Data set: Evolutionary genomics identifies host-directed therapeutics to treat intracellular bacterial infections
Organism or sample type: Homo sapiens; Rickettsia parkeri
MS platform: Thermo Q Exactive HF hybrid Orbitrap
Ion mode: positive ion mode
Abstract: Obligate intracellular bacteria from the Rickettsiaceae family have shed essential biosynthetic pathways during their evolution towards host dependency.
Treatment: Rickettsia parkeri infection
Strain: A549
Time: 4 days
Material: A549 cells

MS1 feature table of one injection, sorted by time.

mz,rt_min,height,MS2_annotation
796.6210,5.94,1.8e8,
836.6161,5.94,1.9e7,
794.5687,5.94,1.8e7,
1464.1737,5.95,4.4e7,
1514.1836,5.96,1.4e7,
537.5356,5.96,1.3e7,
720.5903,5.96,1.4e9,
1440.1739,5.96,4.5e7,
1490.1870,5.96,3.7e7,
1532.1992,5.96,1.3e7,
794.6058,5.97,1.1e8,PC O-38:5; C46H84NO7P [M+H]+
1466.1886,5.98,6.2e7,
842.5896,5.98,1.2e7,
800.6161,6.01,7.8e7,C45H87NO8P+
776.5582,6.01,6.4e7,C45H79NO7P+
1516.2045,6.01,2.5e7,
1558.2144,6.01,1.5e7,
726.5434,6.02,2.9e8,
680.4804,6.03,8.0e7,
1490.1581,6.03,1.5e7,
1409.0529,6.03,1.3e7,
746.6059,6.03,2.5e9,
1492.2047,6.03,1.4e8,
663.4537,6.03,8.8e7,
750.5584,6.03,4.8e7,
764.5743,6.03,4.5e7,
1472.1431,6.03,4.3e7,
1452.0783,6.03,1.2e7,
756.5537,6.04,1.6e7,
1499.1607,6.05,2.0e7,
1498.1575,6.07,1.9e7,
1518.2198,6.08,6.7e7,
1542.2207,6.08,2.0e7,
784.6209,6.09,2.2e7,C45H87NO7P+
732.5909,6.09,1.3e7,PC O-33:1; C41H82NO7P [M+H]+
301.7924,6.09,1.2e7,
796.6214,6.10,2.5e8,
1544.2341,6.10,3.5e7,
1568.2360,6.10,1.6e7,
772.6215,6.11,1.1e9,
822.6371,6.11,5.9e7,PC O-40:5; C48H88NO7P [M+H]+
810.6371,6.12,1.2e7,
782.6056,6.13,1.4e7,
794.5694,6.13,1.9e7,C45H81NO8P+
759.6084,6.13,1.2e7,
1474.1593,6.14,1.9e7,
826.6321,6.14,1.7e7,
1404.0800,6.15,1.8e7,
848.6529,6.15,1.2e7,PC O-42:6; C50H90NO7P [M+H]+
702.5436,6.16,4.0e8,
734.6060,6.16,5.4e7,PC O-33:0; C41H84NO7P [M+H]+
864.6477,6.16,1.8e7,PC 42:5; C50H90NO8P [M+H]+
812.6165,6.18,3.2e8,PC 38:3; C46H86NO8P [M+H]+
838.6321,6.18,7.9e7,
732.5544,6.18,2.5e7,
752.5593,6.18,3.7e8,
798.6366,6.18,1.2e8,PC O-38:3; C46H88NO7P [M+H]+
786.6569,6.18,4.0e7,
1454.0946,6.18,2.7e7,
760.6420,6.18,1.7e7,
1504.1081,6.20,1.7e7,
785.6541,6.20,7.8e7,SM 40:2;O2; C45H89N2O6P [M+H]+
754.5663,6.20,5.3e7,
759.6388,6.20,5.0e7,SM 38:1;O2; C43H87N2O6P [M+H]+
1514.1518,6.20,2.0e7,
770.5692,6.21,4.4e7,C43H81NO8P+
778.5745,6.22,2.0e7,
762.6008,6.23,6.8e8,
728.5591,6.23,1.1e8,
1524.1907,6.23,1.7e7,
820.6213,6.23,1.4e7,C48H86NO7P [M+H]+
1490.1513,6.23,1.4e7,
1540.1661,6.23,1.7e7,
1534.2173,6.23,1.2e7,
1550.2094,6.25,4.7e7,
1560.2304,6.25,1.4e7,
705.5589,6.25,1.2e7,
758.6058,6.25,3.3e7,C43H85NO7P+
784.6211,6.25,1.6e7,C45H87NO7P+
1516.1653,6.26,1.8e7,
812.6716,6.28,7.7e7,
818.5909,6.28,1.4e7,PS 38:1; C44H84NO10P [M+H]+
788.6165,6.29,3.0e9,PC 36:1; C44H86NO8P [M+H]+
1576.2252,6.29,1.7e8,
1542.1782,6.29,1.2e7,
788.5496,6.32,1.4e7,
301.7881,6.32,1.2e7,
1558.1784,6.35,3.2e7,
770.5700,6.37,3.3e8,C43H81NO8P+
796.5848,6.37,2.1e7,C45H83NO8P+
1540.1321,6.37,1.7e7,
740.5591,6.37,1.6e7,
1584.1944,6.38,1.3e7,
814.6322,6.38,6.8e8,PC 38:2; C46H88NO8P [M+H]+
798.6372,6.38,2.5e8,PC O-38:3; C46H88NO7P [M+H]+
760.6216,6.38,8.0e7,PC O-35:1; C43H86NO7P [M+H]+
844.6069,6.39,2.3e7,PS 40:2; C46H86NO10P [M+H]+
584.5253,6.40,3.2e7,DG 32:1; C35H66O5 [M+NH4]+
524.5406,6.40,2.6e7,
772.6218,6.41,8.0e7,PC O-36:2; C44H86NO7P [M+H]+
660.5566,6.41,2.7e7,DG 38:5; C41H70O5 [M+NH4]+
776.6165,6.42,2.8e7,
824.6526,6.43,7.4e7,PC O-40:4; C48H90NO7P [M+H]+
720.5544,6.43,3.6e7,
566.5511,6.44,1.5e7,Cer 36:1;O2; C36H71NO3 [M+H]+
778.5751,6.45,4.3e7,
823.6406,6.45,1.8e7,
811.6695,6.46,1.8e8,SM 42:3;O2; C47H91N2O6P [M+H]+
610.5409,6.46,6.3e7,
796.6219,6.47,1.7e8,
822.6365,6.47,3.4e7,PC O-40:5; C48H88NO7P [M+H]+
840.6479,6.47,1.4e8,
785.6544,6.47,3.7e7,SM 40:2;O2; C45H89N2O6P [M+H]+
786.6380,6.47,2.9e7,
1500.1370,6.49,1.5e7,
787.6388,6.49,1.5e7,
746.5703,6.50,6.4e8,
1492.1318,6.50,6.0e7,
802.6321,6.50,4.4e7,PC 37:1; C45H88NO8P [M+H]+
605.5506,6.50,2.0e7,C39H73O4+
754.5747,6.51,1.0e8,
799.6704,6.52,1.4e8,SM 41:2;O2; C46H91N2O6P [M+H]+
773.6551,6.53,1.5e7,C44H89N2O6P [M+H]+
746.6054,6.54,8.5e7,
831.6955,6.54,1.3e7,C47H96N2O7P+
848.6529,6.55,1.6e7,PC O-42:6; C50H90NO7P [M+H]+
796.5852,6.55,1.2e7,C45H83NO8P+
636.5566,6.56,1.9e7,DG 36:3; C39H70O5 [M+NH4]+
798.6374,6.56,2.5e8,PC O-38:3; C46H88NO7P [M+H]+
866.6636,6.56,3.3e7,
822.6000,6.56,1.4e7,
772.6217,6.58,6.5e8,PC O-36:2; C44H86NO7P [M+H]+
1544.2366,6.59,1.7e7,
1265.8461,6.59,1.3e7,
773.5896,6.61,1.9e7,
1546.2489,6.61,1.5e7,
1520.2368,6.62,2.7e7,
828.6477,6.62,2.0e7,C47H91NO8P+
748.6220,6.63,7.3e8,
1496.2362,6.63,1.8e7,C84H173N2O14P2+
799.6709,6.65,1.6e7,SM 41:2;O2; C46H91N2O6P [M+H]+
565.5669,6.67,4.5e7,
780.5902,6.67,3.3e7,
803.6652,6.67,3.2e7,
756.5846,6.67,2.6e7,
1523.2544,6.67,1.7e7,
666.6875,6.68,1.5e7,
754.5748,6.69,2.0e8,
566.5703,6.69,2.0e7,
774.6373,6.70,8.8e8,PC O-36:1; C44H88NO7P [M+H]+
652.6718,6.70,1.5e7,
1528.2056,6.70,1.5e7,
1548.2676,6.70,2.4e7,
892.6793,6.73,1.8e7,PC 44:5; C52H94NO8P [M+H]+
796.6191,6.74,1.9e7,
824.6529,6.75,3.3e7,PC O-40:4; C48H90NO7P [M+H]+
829.6812,6.75,3.1e7,
850.6687,6.76,1.9e7,PC O-42:5; C50H92NO7P [M+H]+
644.5617,6.77,6.3e7,
627.5352,6.77,2.2e7,
670.5771,6.78,1.5e7,
662.5722,6.78,1.5e7,DG 38:4; C41H72O5 [M+NH4]+
800.6530,6.80,2.2e8,PC O-38:2; C46H90NO7P [M+H]+
835.6665,6.81,1.4e7,C47H93N2NaO6P+
730.5748,6.83,1.3e8,
1543.2523,6.83,1.7e7,
798.6010,6.84,1.9e7,C45H85NO8P+
813.6848,6.85,1.6e9,SM 42:2;O2; C47H93N2O6P [M+H]+
636.5566,6.89,1.6e7,
787.6695,6.90,4.3e8,
790.6323,6.90,4.2e7,PC 36:0; C44H88NO8P [M+H]+
839.7007,6.93,6.0e7,SM 44:3;O2; C49H95N2O6P [M+H]+
846.6221,6.93,2.5e7,PS 40:1; C46H88NO10P [M+H]+
829.6798,6.93,1.4e7,
816.6482,6.93,2.1e8,PC 38:1; C46H90NO8P [M+H]+
756.5906,6.93,3.4e7,
824.6530,6.93,2.3e7,PC O-40:4; C48H90NO7P [M+H]+
872.6381,6.93,1.9e7,PS 42:2; C48H90NO10P [M+H]+
732.5860,6.93,1.5e7,
548.5041,6.95,1.1e8,
842.6638,6.97,2.0e8,PC 40:2; C48H92NO8P [M+H]+
586.5411,6.99,1.6e7,DG 32:0; C35H68O5 [M+NH4]+
892.6793,7.00,1.3e7,PC 44:5; C52H94NO8P [M+H]+
646.5773,7.01,2.0e7,
788.6524,7.01,1.4e7,PC O-37:1; C45H90NO7P [M+H]+
817.6826,7.01,1.2e7,
868.6794,7.03,7.2e7,PC 42:3; C50H94NO8P [M+H]+
662.5722,7.05,2.2e8,DG 38:4; C41H72O5 [M+NH4]+
612.5566,7.05,1.5e8,DG 34:1; C37H70O5 [M+NH4]+
826.6711,7.05,5.1e7,PC O-40:3; C48H92NO7P [M+H]+
617.5119,7.05,3.6e7,
341.3050,7.05,1.4e7,
577.5190,7.05,1.4e7,C37H69O4+
667.5273,7.06,3.1e7,
815.7001,7.07,1.1e8,SM 42:1;O2; C47H95N2O6P [M+H]+
638.5722,7.08,1.4e8,DG 36:2; C39H72O5 [M+NH4]+
339.2892,7.08,2.3e7,C21H39O3+
817.7072,7.10,1.5e7,
643.5275,7.11,2.4e7,C39H72NaO5+
789.6853,7.12,4.2e7,SM 40:0;O2; C45H93N2O6P [M+H]+
810.6823,7.13,4.1e7,HexCer 42:2;O2; C48H91NO8 [M+H]+
774.6012,7.14,1.3e7,C43H85NO8P+
782.6064,7.16,2.4e7,
784.6667,7.17,1.8e7,HexCer 40:1;O2; C46H89NO8 [M+H]+
827.7019,7.18,6.3e7,
850.6319,7.18,1.3e7,C49H89NO8P+
894.6948,7.18,1.3e7,PC 44:4; C52H96NO8P [M+H]+
801.6863,7.21,1.9e8,
800.6167,7.21,2.2e7,C45H87NO8P+
852.6844,7.21,1.3e7,PC O-42:4; C50H94NO7P [M+H]+
800.6540,7.22,4.3e7,PC O-38:2; C46H90NO7P [M+H]+
646.6136,7.22,3.4e7,
826.6701,7.24,2.8e7,PC O-40:3; C48H92NO7P [M+H]+
776.6534,7.29,4.3e7,PC O-36:0; C44H90NO7P [M+H]+
831.6954,7.32,8.2e7,C47H96N2O7P+
814.6771,7.32,2.0e7,
802.6689,7.34,1.6e8,PC O-38:1; C46H92NO7P [M+H]+
828.6837,7.37,4.4e7,PC O-40:2; C48H94NO7P [M+H]+
646.6138,7.38,1.7e7,Cer 42:3;O2; C42H79NO3 [M+H]+
593.5985,7.38,1.3e7,
664.5881,7.39,3.8e7,
669.5433,7.39,1.7e7,
822.6740,7.40,1.9e7,
672.5930,7.46,1.3e7,C43H78NO4+
758.6061,7.47,2.4e7,
841.7158,7.50,1.7e8,SM 44:2;O2; C49H97N2O6P [M+H]+
844.6792,7.52,9.3e7,PC 40:1; C48H94NO8P [M+H]+
815.7006,7.54,1.5e9,SM 42:1;O2; C47H95N2O6P [M+H]+
837.6822,7.56,3.0e7,
874.6542,7.56,1.5e7,PS 42:1; C48H92NO10P [M+H]+
664.5880,7.56,1.7e8,
870.6950,7.57,1.9e8,PC 42:2; C50H96NO8P [M+H]+
897.7140,7.58,3.6e7,
669.5432,7.58,2.4e7,
896.7107,7.61,5.6e7,PC 44:3; C52H98NO8P [M+H]+
664.6236,7.61,1.4e7,
555.5352,7.61,1.4e7,
577.5172,7.62,1.2e7,
581.5508,7.63,3.3e7,
598.5774,7.63,1.6e7,
603.5328,7.63,1.7e7,
828.6928,7.64,2.0e8,
810.6820,7.64,3.5e7,HexCer 42:2;O2; C48H91NO8 [M+H]+
850.6744,7.64,1.8e7,
640.5881,7.71,2.7e7,DG 36:1; C39H74O5 [M+NH4]+
645.5434,7.71,1.8e7,
678.6036,7.71,1.3e7,DG 39:3; C42H76O5 [M+NH4]+
828.6478,7.76,1.5e7,C47H91NO8P+
817.7164,7.77,3.7e7,SM 42:0;O2; C47H97N2O6P [M+H]+
670.6113,7.77,2.3e7,
630.6189,7.77,4.0e7,
735.7342,7.77,1.3e7,
648.6295,7.79,1.3e8,Cer 42:2;O2; C42H81NO3 [M+H]+
812.6981,7.80,6.4e7,HexCer 42:1;O2; C48H93NO8 [M+H]+
666.6036,7.80,2.0e7,
622.6139,7.82,3.5e7,Cer 40:1;O2; C40H79NO3 [M+H]+
632.6342,7.82,2.7e7,
834.6797,7.82,1.6e7,
604.6032,7.82,1.2e7,Cer 40:1;O2; C40H79NO3 [M+H-H2O]+
829.7188,7.86,3.3e7,
830.7000,7.96,1.7e7,PC O-40:1; C48H96NO7P [M+H]+
872.7109,8.13,3.5e7,PC 42:1; C50H98NO8P [M+H]+
666.6399,8.14,4.0e7,
648.6294,8.14,1.9e7,
636.6295,8.14,1.8e7,Cer 41:1;O2; C41H81NO3 [M+H]+
688.6218,8.14,1.4e7,
898.7265,8.15,5.2e7,PC 44:2; C52H100NO8P [M+H]+
843.7321,8.17,2.9e7,SM 44:1;O2; C49H99N2O6P [M+H]+
676.6607,8.40,1.9e7,Cer 44:2;O2; C44H85NO3 [M+H]+
650.6451,8.45,1.2e8,Cer 42:1;O2; C42H83NO3 [M+H]+
632.6346,8.45,3.8e7,
672.6269,8.45,3.4e7,
751.7655,8.45,1.5e7,
737.7494,8.45,1.3e7,C47H97N2O3+
634.6500,8.47,2.3e7,
900.7424,8.78,1.5e7,PC 44:1; C52H102NO8P [M+H]+
636.6659,9.00,2.4e7,
1364.9601,9.19,2.0e7,
764.6764,9.19,1.7e7,
1390.9760,9.22,9.8e7,
1395.9288,9.22,1.2e7,
790.6921,9.25,2.6e7,TG 46:3; C49H88O6 [M+NH4]+
1416.9905,9.30,6.4e7,
816.7079,9.36,1.5e7,
1443.0061,9.38,2.5e7,
866.7236,9.40,2.4e7,TG 52:7; C55H92O6 [M+NH4]+
892.7392,9.43,3.3e7,TG 54:8; C57H94O6 [M+NH4]+
885.6730,9.52,1.3e7,
880.7182,9.54,3.9e8,
908.7494,9.54,1.8e7,
964.8118,9.54,1.7e7,
863.6918,9.55,4.1e7,
950.7962,9.55,1.8e7,
1392.9912,9.58,4.2e7,
918.7548,9.58,2.1e7,
842.7234,9.59,2.2e7,TG 50:5; C53H92O6 [M+NH4]+
1419.0060,9.61,2.0e8,
1423.9572,9.61,1.2e7,
766.6920,9.62,6.3e7,TG 44:1; C47H88O6 [M+NH4]+
1401.9799,9.62,1.9e7,
968.7703,9.62,1.5e7,TG 60:12; C63H98O6 [M+NH4]+
994.7859,9.62,1.3e7,TG 62:13; C65H100O6 [M+NH4]+
792.7077,9.67,1.7e8,
862.7862,9.67,1.8e7,
876.8013,9.67,1.5e7,
1445.0216,9.70,9.4e7,
820.7308,9.72,3.8e7,
888.8020,9.72,2.1e7,
902.8172,9.73,1.8e7,C57H108NO6+
818.7234,9.74,2.0e8,
1471.0371,9.77,3.4e7,
1433.0217,9.82,2.5e7,
844.7391,9.83,1.2e8,TG 50:4; C53H94O6 [M+NH4]+
868.7391,9.83,3.9e7,TG 52:6; C55H94O6 [M+NH4]+
894.7549,9.85,1.2e8,
920.7704,9.94,1.7e8,
806.7235,9.94,1.5e7,TG 47:2; C50H92O6 [M+NH4]+
1421.0218,9.96,4.5e7,
914.8178,9.96,1.2e7,
946.7859,9.97,4.6e7,
832.7390,9.97,2.5e7,TG 49:3; C52H94O6 [M+NH4]+
1447.0375,9.99,1.6e8,
1430.0104,10.00,1.5e7,
870.7547,10.03,1.2e8,TG 52:5; C55H96O6 [M+NH4]+
858.7547,10.03,1.6e7,TG 51:4; C54H96O6 [M+NH4]+
896.7702,10.04,7.6e7,
768.7078,10.05,2.5e7,
1473.0531,10.06,4.3e7,
794.7236,10.08,2.1e8,
864.8018,10.09,2.5e7,
878.8165,10.09,1.8e7,
823.7490,10.12,2.1e7,
904.8324,10.13,3.8e7,
820.7392,10.14,5.2e8,TG 48:2; C51H94O6 [M+NH4]+
890.8174,10.14,4.9e7,
916.8330,10.19,5.7e7,
930.8482,10.19,4.1e7,
846.7547,10.20,6.3e8,TG 50:3; C53H96O6 [M+NH4]+
954.7920,10.21,1.6e7,
931.8518,10.22,2.8e7,
851.7099,10.23,1.5e7,C53H96O6 [M+Na]+
957.8670,10.24,1.4e7,
942.8486,10.28,2.5e7,
956.8635,10.28,2.2e7,
872.7703,10.29,3.2e8,TG 52:4; C55H98O6 [M+NH4]+
1423.0372,10.29,1.8e7,
922.7859,10.32,2.4e8,
808.7391,10.32,1.8e7,
992.8645,10.32,1.3e7,
948.8015,10.32,1.7e8,
1449.0525,10.32,2.2e7,
1475.0688,10.37,5.1e7,
860.7706,10.38,6.2e7,TG 51:3; C54H98O6 [M+NH4]+
834.7548,10.38,5.6e7,TG 49:2; C52H96O6 [M+NH4]+
974.8171,10.38,2.2e7,TG 60:9; C63H104O6 [M+NH4]+
861.7739,10.41,3.7e7,
968.8642,10.42,1.4e7,
982.8790,10.44,1.4e7,
898.7860,10.45,2.2e8,
854.7608,10.45,2.4e7,
887.7891,10.45,2.1e7,
903.7419,10.45,1.2e7,
924.8016,10.47,1.2e8,TG 56:6; C59H102O6 [M+NH4]+
880.7762,10.47,7.1e7,
886.7859,10.47,3.1e7,TG 53:4; C56H100O6 [M+NH4]+
829.7986,10.50,6.0e7,
906.7911,10.50,2.4e7,
796.7394,10.51,3.8e7,TG 46:0; C49H94O6 [M+NH4]+
822.7550,10.53,4.5e8,TG 48:1; C51H96O6 [M+NH4]+
906.8478,10.53,3.1e7,
549.4878,10.53,1.9e7,C35H65O4+
892.8331,10.54,4.3e7,
934.8708,10.55,1.4e7,
918.8487,10.56,8.4e7,
932.8636,10.56,6.1e7,
575.5034,10.56,1.5e7,C37H67O4+
848.7706,10.56,1.1e9,TG 50:2; C53H98O6 [M+NH4]+
853.7259,10.56,1.6e7,
890.8021,10.56,1.5e7,
919.8520,10.58,5.6e7,
933.8669,10.58,4.2e7,
977.8362,10.58,2.2e7,
904.8321,10.58,1.6e7,
945.8675,10.59,4.8e7,
915.8124,10.60,1.6e7,
874.7862,10.61,1.0e9,
959.8828,10.61,3.8e7,
912.8017,10.61,1.8e7,TG 55:5; C58H102O6 [M+NH4]+
944.8643,10.63,7.4e7,
958.8795,10.63,5.3e7,
960.8865,10.63,1.4e7,
930.8474,10.63,1.2e7,C59H112NO6+
900.8016,10.66,3.7e8,
879.7417,10.67,1.6e7,
970.8799,10.68,2.8e7,
984.8948,10.68,2.3e7,
976.8323,10.71,3.1e7,TG 60:8; C63H106O6 [M+NH4]+
780.7442,10.71,1.2e7,C49H94O5 [M+NH4]+
950.8168,10.72,6.0e7,TG 58:7; C61H104O6 [M+NH4]+
836.7703,10.73,3.3e7,TG 49:1; C52H98O6 [M+NH4]+
